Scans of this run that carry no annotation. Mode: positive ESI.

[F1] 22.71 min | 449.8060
87.0395 105
105.0668 195
106.0687 137
113.0251 102
121.0619 114
131.0756 197
164.1007 105
217.1598 107
263.0325 123
283.1706 265
289.2255 295
290.0784 114
291.2501 999
292.2382 555
294.1609 125
296.3268 98
313.2225 495
319.2192 286
330.7977 107
333.2357 297
334.2423 211
336.2048 137
341.1752 114
369.3231 114
386.2622 149
391.2818 100
394.2847 100
397.3105 272
399.3226 146
404.2672 170
408.1930 102
432.3322 144
433.2625 102
434.2635 118
436.1193 107
447.3078 409

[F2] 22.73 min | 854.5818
113.0427 90
131.0774 92
133.0801 177
289.2537 113
291.1214 111
297.0644 95
297.2782 101
299.2635 160
320.0500 95
352.3695 84
397.2356 84
398.2680 138
411.1895 99
425.3147 99
443.2471 113
459.2520 111
467.3414 107
469.3236 99
479.2509 144
501.5916 88
511.3710 134
530.2553 105
556.3817 300
600.4414 119
644.4205 234
645.4112 97
688.4684 228
742.1283 99
778.0029 101
790.5224 88
813.3827 95
837.5278 127
838.5484 999
839.5668 154
840.3484 90
854.5728 787

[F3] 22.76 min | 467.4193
85.9144 12
97.0721 13
112.0708 87
121.0603 16
137.0912 14
162.0536 13
257.1255 12
259.1219 13
269.2072 14
284.2410 13
289.2153 58
291.2397 87
294.1939 19
296.3309 15
307.1319 12
310.0247 14
314.1790 12
315.1439 12
319.1367 14
324.1354 13
328.2826 12
331.0690 13
333.2587 25
334.0962 14
349.1281 16
395.2104 14
407.3456 26
413.3048 13
419.0692 13
422.2890 15
425.3308 142
438.2810 12
451.2383 13
463.2443 14
465.3815 35
467.4167 999

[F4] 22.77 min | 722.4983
105.0696 77
107.0818 115
133.0788 143
289.2318 74
291.2501 203
299.2706 77
307.1630 81
309.1784 89
353.2027 264
365.2789 78
423.3053 88
425.3160 88
432.2919 114
433.3097 97
434.2834 94
436.3444 107
437.2498 99
441.2773 123
467.3607 72
501.2634 81
513.3704 72
555.3804 118
582.1672 90
584.2188 72
585.3702 73
586.3781 81
688.4756 131
689.4760 81
705.4648 489
705.7075 80
706.4785 107
707.5144 148
708.2696 78
719.4348 107
720.4409 150
722.5026 999

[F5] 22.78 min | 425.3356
94.0587 54
95.0783 31
99.0326 36
112.0716 999
113.0799 100
121.0539 38
132.0406 56
135.1000 31
258.1885 45
270.1865 36
273.1360 36
276.2220 41
285.2578 74
287.1995 54
289.2345 254
290.2254 127
291.2498 245
292.2385 101
293.1178 33
305.2422 33
306.0087 39
323.3315 42
362.0335 31
362.2049 47
366.2986 118
378.1989 38
379.1875 38
383.3226 118
390.3679 36
405.3147 32
407.3156 394
408.1833 51
408.3428 79
410.2594 45
423.3105 51
425.3331 669

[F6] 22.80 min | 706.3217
155.0795 22
289.2140 20
291.2498 44
292.2061 36
323.2101 26
327.1414 306
328.1488 69
345.1523 397
346.1669 53
364.1868 21
400.1822 21
413.1776 236
414.1812 72
415.2323 18
431.1889 445
432.2033 122
433.2145 24
471.3216 19
499.2121 137
500.2262 47
517.2250 128
518.2445 49
552.2667 29
553.2878 20
565.3152 19
585.2569 37
586.2618 35
603.2689 95
604.2720 21
669.3978 23
671.2759 33
687.4957 19
689.3083 239
690.2991 69
704.4812 28
706.3250 999

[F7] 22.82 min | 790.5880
271.2173 60
275.1848 61
279.1081 66
287.1779 67
289.2412 81
291.2170 133
301.1485 66
313.2551 64
322.1085 71
339.2735 66
342.2014 64
346.1963 63
353.2180 60
364.2320 63
389.2036 83
408.2928 107
447.3483 85
483.3319 79
493.2998 90
501.3405 64
502.3746 119
506.1795 66
508.3018 60
511.3423 83
522.4399 89
535.4906 74
603.5350 999
604.5345 247
605.5411 170
611.4641 60
648.3528 63
737.4471 61
757.4564 61
773.5469 85
774.5687 120
790.5839 737

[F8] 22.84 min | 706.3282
155.0664 46
259.1053 12
289.2310 34
327.1441 324
328.1455 64
345.1530 301
346.1552 76
347.1539 16
413.1813 158
414.1821 35
431.1909 390
432.1909 87
433.2053 15
499.2155 115
500.2192 30
517.2316 125
518.2243 41
585.2443 25
586.2509 13
603.2597 66
604.2698 25
689.2973 213
690.3060 94
691.3109 18
706.3267 999

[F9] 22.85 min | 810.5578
133.0875 88
278.1006 30
297.1835 57
309.1918 83
318.2451 63
335.2574 51
353.2169 56
354.2119 39
367.1857 31
395.2168 34
398.2297 40
415.2530 47
423.3053 45
424.3095 34
441.2696 81
462.1779 34
467.3349 36
511.3670 32
512.3593 127
519.2928 42
524.3141 53
525.3192 36
555.3724 51
556.3984 76
558.4164 36
599.4130 80
600.4193 51
643.4292 47
687.4930 37
688.4814 40
711.2847 33
793.5506 246
794.5295 428
795.5824 78
796.4709 44
810.5565 999

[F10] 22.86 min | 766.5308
105.0565 24
133.0871 24
283.1817 24
289.2288 75
297.1703 45
309.2004 29
327.2015 33
339.2886 23
353.2180 64
371.3441 24
379.2881 24
397.2430 44
423.3240 45
453.2017 22
467.3415 85
468.3383 40
469.3450 41
476.3167 23
479.3152 40
480.3411 23
485.3513 29
511.3557 99
555.3849 36
599.4031 83
600.4271 48
643.4265 27
644.4352 54
687.4544 30
747.4341 23
749.5031 305
749.7692 23
750.5007 167
750.7071 25
751.5227 44
763.5397 22
766.5278 999

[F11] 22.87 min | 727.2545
95.0896 24
109.1142 15
115.0623 15
178.1071 14
289.2203 28
290.0764 23
299.1544 16
316.2359 16
321.1540 19
359.1197 27
380.2869 14
401.2049 17
415.2390 20
426.2580 18
435.2379 19
436.1180 19
437.1260 19
437.3040 40
438.0671 16
438.2447 21
438.4363 16
439.2502 28
440.2470 22
441.2426 29
442.2728 20
453.3114 16
462.1746 16
479.2606 16
681.3124 15
695.2035 17
707.4739 23
723.2991 19
724.4976 45
725.3551 49
725.4950 60
727.2579 999

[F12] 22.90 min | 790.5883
95.0758 31
105.0764 39
106.0813 73
117.0845 57
289.2260 69
291.2114 168
292.2141 68
293.7576 38
300.0889 41
309.2629 31
339.2761 66
339.4220 31
349.2473 62
372.3322 45
388.3052 37
405.3439 31
407.2856 35
408.3162 47
420.3994 41
465.3145 65
466.3338 32
500.3116 31
505.1737 41
515.1327 41
523.3909 41
524.3746 36
537.4622 49
600.5308 33
603.5305 610
604.5284 254
605.5646 126
631.3626 36
773.5557 161
774.5358 119
775.5438 70
790.5804 999

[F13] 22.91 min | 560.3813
91.0472 16
106.0794 10
113.0677 12
117.0564 12
120.0399 12
133.0970 11
275.2522 10
277.0777 11
279.1914 14
288.1291 13
289.2379 65
290.2353 16
291.2370 43
292.2320 19
301.1621 13
306.1973 14
310.2224 11
317.1044 14
332.9206 10
351.1981 10
370.2373 11
380.1560 14
381.3553 12
395.2712 13
421.2159 11
422.2412 11
428.2707 12
503.3186 15
504.1773 11
517.3090 13
526.2419 15
541.3869 12
545.3549 22
557.3620 10
558.3570 22
560.3818 999

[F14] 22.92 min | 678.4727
133.0787 300
289.2288 599
290.2550 188
291.2134 140
297.1776 134
298.1615 114
309.2109 116
311.1986 112
331.2146 156
333.1862 114
335.2629 308
338.2009 156
356.2725 206
359.0892 116
374.3097 202
379.2751 286
385.2407 142
387.2308 122
389.2389 204
393.2679 236
397.2666 182
423.3071 134
428.1222 124
467.3256 182
470.2571 128
556.3920 138
643.4476 391
644.3877 124
658.2230 132
660.3193 154
660.5182 142
661.4493 999
662.4298 574
663.4385 112
675.3978 116
676.3596 348

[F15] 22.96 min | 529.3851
105.0360 185
118.0839 234
140.0384 193
172.0412 197
261.9894 189
271.1277 181
272.1912 399
273.2121 185
275.0966 205
283.2538 185
286.1462 201
289.2266 999
292.2105 189
295.1886 447
312.1438 230
313.2139 427
326.0851 213
328.1799 185
335.2396 222
339.2957 536
351.2669 173
361.1320 282
383.2292 230
383.2998 193
398.3134 181
413.2519 205
436.2923 230
487.3797 193
492.2986 246
509.3607 213
512.2323 181
513.3127 254
514.2968 254
526.4633 181
527.2955 290
527.4313 669

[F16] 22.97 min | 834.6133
103.0812 110
116.1282 108
118.0909 90
282.0794 101
291.2208 88
299.2678 108
300.2381 94
313.2669 101
342.3208 115
351.1957 90
376.1046 90
390.2831 141
396.3045 110
403.1951 97
405.1230 126
407.3037 97
435.3213 999
436.3303 123
445.1595 137
449.1813 112
469.3707 103
475.2606 121
477.2949 123
510.4382 150
510.8364 110
511.3580 90
522.3307 97
614.5567 92
657.1355 94
682.7035 105
739.5019 99
800.5474 155
802.4575 92
818.6148 195
820.4272 117
834.6055 427

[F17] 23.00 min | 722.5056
105.0656 34
133.0802 51
291.2375 24
297.1667 40
309.1888 76
310.1883 26
318.2463 32
327.2029 52
335.2525 33
341.2002 34
353.2181 63
379.2791 107
383.3187 50
385.2178 60
397.2484 31
423.3143 37
424.3028 30
435.3184 225
436.3202 52
467.3443 81
469.3398 25
473.2644 31
511.3577 89
512.3640 34
555.3855 123
556.3957 38
579.3304 35
588.3100 25
599.4232 66
600.4048 32
643.4561 52
705.4727 567
706.4819 227
707.4648 50
720.5475 41
722.5034 999

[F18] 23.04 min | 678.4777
105.0704 133
117.0991 77
133.0913 96
265.1502 90
289.2274 170
290.2198 67
291.2405 60
292.2519 59
297.1617 209
299.1800 58
309.1902 281
335.2572 139
343.1599 59
349.2512 62
356.2939 178
379.2784 173
385.2331 90
391.2339 56
392.2577 67
423.3119 251
424.3263 93
441.2995 67
467.3305 109
485.3388 78
503.2538 58
511.3577 275
512.3447 87
555.3864 179
599.4177 149
659.3998 59
660.4804 75
661.4570 554
662.4559 233
663.4360 102
676.4186 73
678.4786 999

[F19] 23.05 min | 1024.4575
155.0752 51
281.1060 32
301.1301 48
302.1317 36
327.1550 34
345.1685 68
367.1337 132
387.1511 41
413.2015 30
430.4115 30
453.1735 29
473.1834 72
474.2345 27
499.1971 26
500.2276 29
501.3080 31
517.1962 30
539.1879 54
555.3002 26
559.2661 30
560.2369 60
577.2313 26
599.2394 42
604.2714 28
617.2062 30
624.1644 29
625.2704 45
645.3076 38
671.3026 39
685.2560 27
711.2681 27
731.2894 32
731.4170 36
817.3516 27
1008.4288 30
1024.4630 999

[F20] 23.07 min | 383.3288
96.0507 258
99.0781 211
105.0693 168
107.0694 164
121.0407 181
121.0916 172
135.0578 194
136.0939 177
267.0854 185
269.1129 276
269.3064 190
277.2256 190
280.0198 172
281.1068 168
285.2169 237
289.2267 999
290.2322 293
292.1225 258
293.1217 198
298.1729 168
303.0075 168
307.2054 168
324.2257 181
324.3300 349
325.1707 181
325.3134 168
336.8942 207
364.1680 181
364.2453 228
365.3018 332
366.3066 362
367.2907 267
368.2299 207
381.1530 327
381.2249 220
381.3459 250

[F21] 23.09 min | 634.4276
289.2255 52
424.3405 68
436.3409 105
454.3525 999
455.3553 282
456.3539 66
617.4082 52

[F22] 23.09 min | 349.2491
96.0358 13
105.0458 60
112.1083 10
120.0682 11
124.0746 12
150.1111 14
159.0975 11
160.0962 11
209.1329 13
252.0863 11
265.1299 21
273.2322 68
277.2264 11
278.2057 10
279.1201 20
287.2802 11
289.2194 17
290.2393 13
291.2399 64
295.1286 13
303.2524 13
304.0159 11
304.2592 10
305.2441 13
311.2078 42
313.2434 18
315.1944 12
326.0633 12
329.1964 10
331.2147 23
331.3639 11
332.1223 18
332.2437 22
333.0043 11
334.2072 12
349.2506 999

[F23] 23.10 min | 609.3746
95.0749 138
103.0542 140
105.0650 999
106.1034 169
257.0905 135
269.1624 161
274.2505 153
288.1682 143
289.2233 298
290.2193 189
291.2402 568
298.3326 135
307.1628 148
311.2180 288
313.2071 176
323.1212 213
339.2869 231
360.1369 138
371.1592 171
395.2374 184
396.2844 176
414.2443 174
415.2421 200
423.2623 145
428.3749 153
453.3461 285
471.2715 158
473.2590 174
546.3654 140
566.3715 148
573.4501 174
589.3748 171
590.3829 272
591.3528 145
593.3817 174
607.3605 374

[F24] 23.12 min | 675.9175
105.0672 467
106.0656 78
133.0834 80
265.1507 109
273.2206 151
289.2188 98
291.2472 711
292.2462 173
299.2537 111
309.1751 146
317.6867 79
335.2605 205
336.2436 164
341.1861 123
353.2282 84
356.2793 90
372.2721 97
379.2894 198
385.1956 188
389.3292 216
397.2119 81
423.3142 183
424.3302 98
454.3600 225
467.3326 188
511.3770 185
512.3666 105
529.3800 124
535.3082 97
555.3889 226
590.2209 78
599.4048 149
661.4534 999
662.4582 259
673.3558 122
674.4153 169

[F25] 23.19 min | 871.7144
291.2445 999
292.2479 667
293.2501 133
581.4799 275
582.4832 551
583.4861 260

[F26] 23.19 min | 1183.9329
313.2264 999
314.2290 207
354.2537 162
355.2558 40
603.4620 933
604.4660 397
605.4682 77
893.7006 192
894.7023 102
895.7000 32

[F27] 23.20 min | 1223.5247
155.0720 832
291.2452 150
327.1447 490
328.1520 127
345.1520 848
346.1562 150
363.1588 154
413.1800 221
431.1880 945
432.1929 206
517.2260 893
518.2253 246
535.2477 298
585.2491 200
603.2665 999
604.2636 351
621.2719 406
622.2838 207
671.2750 140
689.2946 944
690.2990 331
707.3126 404
708.2933 132
775.3428 425
776.3340 265
793.3467 334
861.3749 442
862.3904 221
879.3741 279
929.6261 178
930.6392 164
947.4064 244
948.4084 155
1137.4984 206
1138.4760 175
1223.5269 420

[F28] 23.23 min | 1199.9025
329.2005 999
330.2023 204
331.1987 86
619.4363 838
620.4393 311
621.4347 117
909.6724 50

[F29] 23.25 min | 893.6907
93.0333 67
270.0995 70
291.2450 271
293.1051 56
294.2433 88
313.2251 999
314.2277 912
315.2324 299
316.1005 108
354.2415 479
355.2619 392
356.2630 49
359.0868 80
375.3110 56
380.9189 69
385.1131 49
444.3300 54
497.3232 65
526.2435 57
577.2541 77
587.2128 75
588.3583 51
603.2552 49
603.4652 481
604.2217 57
604.4645 975
605.2779 72
605.4770 729
606.3093 62
606.4601 152
607.1710 51
607.4707 51
607.7191 49
616.1726 77
752.7985 88
790.5417 51

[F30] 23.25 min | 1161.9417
291.2446 864
292.2488 169
581.4801 999
582.4833 402
583.4836 74
871.7211 45

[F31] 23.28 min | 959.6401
291.2433 999
292.2484 451
293.2464 32
345.2915 104
346.3001 73
581.4726 115

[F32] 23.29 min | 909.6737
154.9699 136
291.2455 318
293.2587 136
301.1514 182
320.2608 123
322.2429 136
329.2006 695
330.1976 999
331.0953 232
331.1952 944
332.0791 132
343.1088 114
356.3014 204
365.1829 145
369.1216 159
407.3035 182
412.8839 114
438.2016 123
441.3317 213
455.2437 159
486.1867 145
575.3990 132
589.2346 145
603.3224 141
620.3583 145
621.3536 454
621.4502 599
622.1631 209
622.3110 191
622.5004 136
638.4998 136
661.4479 118
674.7590 127
827.9701 173
893.5748 150
894.5950 136

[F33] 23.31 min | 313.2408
91.0442 901
105.0261 999
110.0384 585
258.1257 585
270.3347 414
270.7361 463
279.2283 731
294.3355 829
295.0894 706
295.8835 244
311.0641 219
311.2053 536
311.6659 293
311.7376 487

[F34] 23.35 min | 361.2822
91.0463 52
95.0802 48
98.0477 33
105.0454 104
107.0799 30
262.1046 35
273.2121 72
291.2231 32
301.1488 39
302.2220 47
303.0700 37
314.1908 33
320.1860 59
340.1888 46
342.2593 40
343.2740 977
344.2697 324
344.3938 33
346.2160 39
361.2827 999

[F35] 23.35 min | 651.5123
273.2328 116
291.2450 145
315.2799 52
343.2761 564
344.2798 165
361.2861 999
362.2889 286
363.2875 47
468.3713 33
633.4094 106
634.4037 60

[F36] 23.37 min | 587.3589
103.0454 46
105.0675 999
106.0685 108
117.0904 31
133.0842 46
269.1398 31
291.2385 684
292.2464 348
292.3604 36
293.2462 252
294.2537 227
295.2290 44
297.1824 50
298.3460 110
309.1931 48
313.2610 57
329.1865 30
335.2554 52
353.2192 45
373.2144 48
449.3072 32
459.3213 154
460.3262 66
529.3568 32

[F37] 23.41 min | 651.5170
273.2345 81
291.2424 47
343.2749 512
344.2797 116
361.2860 999
362.2867 240
633.4190 51

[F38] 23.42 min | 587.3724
105.0669 673
106.0760 83
109.1041 45
121.0602 58
131.0807 39
263.1986 32
281.2028 44
291.2431 999
292.2451 327
293.2626 63
294.2580 63
297.1474 55
298.1626 31
298.3489 141
299.1039 50
299.2134 56
305.1707 32
309.1888 45
327.1928 42
335.2371 30
379.2715 51
404.1641 34
441.3189 47
459.3266 186
460.3152 75
461.3406 45
462.3386 32
553.3015 31
570.3981 46
571.3774 72
572.4100 65
573.3734 70
585.3652 42
587.3787 65

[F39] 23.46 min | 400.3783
110.0571 60
285.2508 42
311.2937 999
312.2951 277
313.2914 31
398.3299 66
400.3746 781

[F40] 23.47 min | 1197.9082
313.2253 999
314.2284 182
327.2021 231
328.2102 51
329.1978 216
330.2066 36
354.2518 278
355.2619 75
368.2250 62
603.4604 645
604.4632 251
605.4653 47
617.4402 468
618.4416 172
619.4382 181
620.4307 52
893.6931 57
907.7018 61
908.6724 61

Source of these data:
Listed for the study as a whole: Salinispora, Pseudomonas stutzeri, Pseudomonas plecoglossicida, Bacillus velezensis
Mass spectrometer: micrOTOF-Q II
Study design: Marine bacterial isolates were grown in A1 liquid medium and extracted with ethyl acetate for molecular networking. The runs cover different isolates plus a medium control.
Preparation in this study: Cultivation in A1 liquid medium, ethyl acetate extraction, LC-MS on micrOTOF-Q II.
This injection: medium: A1 liquid medium; extract: ethyl acetate; material: culture extract
Dataset: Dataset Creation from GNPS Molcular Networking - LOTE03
